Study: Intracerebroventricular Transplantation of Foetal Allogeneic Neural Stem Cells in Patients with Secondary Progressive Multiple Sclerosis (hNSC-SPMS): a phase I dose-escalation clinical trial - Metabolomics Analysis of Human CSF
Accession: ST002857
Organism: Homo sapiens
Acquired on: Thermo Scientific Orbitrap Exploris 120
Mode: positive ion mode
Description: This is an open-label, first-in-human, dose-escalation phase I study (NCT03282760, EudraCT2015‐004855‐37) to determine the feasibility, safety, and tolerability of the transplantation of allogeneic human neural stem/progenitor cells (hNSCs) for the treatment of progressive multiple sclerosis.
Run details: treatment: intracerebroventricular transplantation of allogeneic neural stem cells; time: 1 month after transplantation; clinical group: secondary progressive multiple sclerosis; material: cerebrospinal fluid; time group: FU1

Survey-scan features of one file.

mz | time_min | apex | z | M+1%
806.2443 | 3.39 | 5.6e4 | - | -
817.1936 | 3.39 | 5.0e5 | 1 | 70
626.2159 | 3.39 | 1.6e5 | 1 | 50
880.2635 | 3.39 | 1.1e5 | - | -
658.2236 | 3.39 | 5.6e4 | - | -
103.9555 | 3.40 | 3.6e5 | - | -
856.2282 | 3.40 | 3.5e5 | - | -
270.9777 | 3.40 | 6.3e4 | - | -
707.1695 | 3.40 | 5.7e5 | 1 | 56
702.2141 | 3.40 | 5.5e5 | 1 | 54
820.1920 | 3.40 | 1.2e5 | 1 | 55
631.1721 | 3.40 | 6.3e4 | - | -
819.0694 | 3.40 | 6.1e4 | - | -
797.0847 | 3.40 | 5.6e4 | 2 | 111
110.5218 | 3.40 | 5.2e4 | - | -
881.2639 | 3.41 | 7.2e4 | 1 | 88
121.9663 | 3.41 | 7.2e5 | - | -
145.9855 | 3.41 | 7.1e5 | - | -
411.0939 | 3.41 | 7.6e4 | - | -
670.4684 | 3.42 | 2.4e5 | 1 | 51
559.0958 | 3.42 | 5.9e4 | - | -
554.1400 | 3.42 | 5.5e4 | - | -
732.5544 | 3.42 | 7.1e4 | - | -
835.1239 | 3.43 | 1.3e5 | 1 | 54
727.1436 | 3.43 | 1.3e5 | 1 | 46
521.1184 | 3.43 | 6.8e4 | - | -
742.5756 | 3.43 | 5.8e4 | - | -
745.1545 | 3.43 | 1.8e5 | 1 | 59
912.1978 | 3.45 | 8.9e5 | 1 | 74
917.1533 | 3.45 | 4.5e5 | 1 | 85
854.1748 | 3.45 | 6.9e4 | 1 | 75
693.1174 | 3.45 | 1.3e5 | 1 | 62
878.1611 | 3.45 | 9.6e4 | 1 | 62
688.1621 | 3.45 | 7.1e4 | - | -
689.1620 | 3.45 | 5.4e4 | 1 | 60
877.1606 | 3.46 | 1.0e5 | - | -
85.0762 | 3.46 | 8.7e5 | - | -
124.0871 | 3.46 | 7.2e5 | - | -
83.0605 | 3.46 | 6.9e5 | - | -
113.0711 | 3.46 | 6.8e5 | - | -
87.0918 | 3.46 | 2.8e5 | - | -
163.0978 | 3.46 | 2.1e5 | - | -
112.0871 | 3.46 | 1.4e5 | - | -
101.0712 | 3.46 | 1.2e5 | - | -
271.2268 | 3.46 | 7.3e4 | - | -
149.0822 | 3.46 | 6.7e4 | - | -
125.0710 | 3.46 | 6.7e4 | - | -
165.1135 | 3.46 | 6.4e4 | - | -
176.1056 | 3.46 | 6.0e4 | - | -
850.2515 | 3.48 | 9.4e4 | 1 | 70
776.2327 | 3.48 | 1.2e5 | 1 | 72
855.2065 | 3.48 | 7.9e4 | 1 | 71
112.0181 | 3.48 | 6.2e4 | - | -
952.3041 | 3.49 | 6.9e4 | - | -
760.2017 | 3.49 | 5.3e4 | - | -
930.2649 | 3.50 | 8.6e4 | - | -
743.2604 | 3.50 | 1.6e5 | 1 | 64
738.3050 | 3.50 | 1.4e5 | - | -
739.3062 | 3.50 | 1.1e5 | 1 | 55
124.0871 | 3.51 | 3.2e5 | - | -
83.0605 | 3.51 | 2.5e5 | - | -
87.0917 | 3.51 | 8.3e4 | - | -
954.3024 | 3.51 | 6.0e4 | - | -
216.9227 | 3.51 | 6.6e4 | - | -
698.4996 | 3.51 | 5.6e4 | 1 | 55
951.2870 | 3.51 | 5.6e4 | - | -
889.2332 | 3.52 | 2.4e5 | 1 | 74
524.1292 | 3.52 | 1.1e5 | 1 | 54
109.0226 | 3.52 | 6.1e4 | - | -
741.1956 | 3.52 | 5.1e4 | - | -
767.1362 | 3.52 | 1.4e5 | 1 | 67
529.0848 | 3.52 | 1.3e5 | 1 | 37
110.5218 | 3.52 | 6.4e4 | - | -
703.4550 | 3.52 | 6.4e4 | 1 | 55
721.1853 | 3.53 | 5.7e5 | 1 | 60
953.3051 | 3.53 | 6.9e4 | - | -
431.0681 | 3.53 | 5.3e4 | - | -
724.1838 | 3.54 | 9.9e4 | 1 | 43
716.2298 | 3.54 | 8.0e5 | 1 | 55
780.1914 | 3.54 | 6.8e5 | 1 | 71
284.2948 | 3.54 | 4.6e5 | 1 | 18
667.1769 | 3.54 | 9.2e4 | 1 | 61
930.2691 | 3.54 | 8.2e4 | - | -
727.1436 | 3.54 | 6.8e4 | 1 | 64
99.0555 | 3.55 | 3.3e5 | - | -
163.0978 | 3.55 | 1.2e5 | - | -
950.2860 | 3.55 | 7.8e4 | - | -
179.0927 | 3.55 | 5.6e4 | - | -
107.0606 | 3.55 | 5.2e4 | - | -
124.0871 | 3.55 | 3.8e5 | - | -
83.0605 | 3.55 | 2.6e5 | - | -
87.0918 | 3.55 | 1.3e5 | - | -
128.1184 | 3.55 | 1.1e5 | - | -
126.1027 | 3.55 | 1.0e5 | - | -
140.0819 | 3.55 | 1.0e5 | - | -
97.0762 | 3.55 | 9.8e4 | - | -
111.0919 | 3.55 | 8.0e4 | - | -
112.0871 | 3.55 | 6.4e4 | - | -
113.0711 | 3.56 | 3.7e5 | - | -
783.0692 | 3.56 | 1.3e5 | - | -
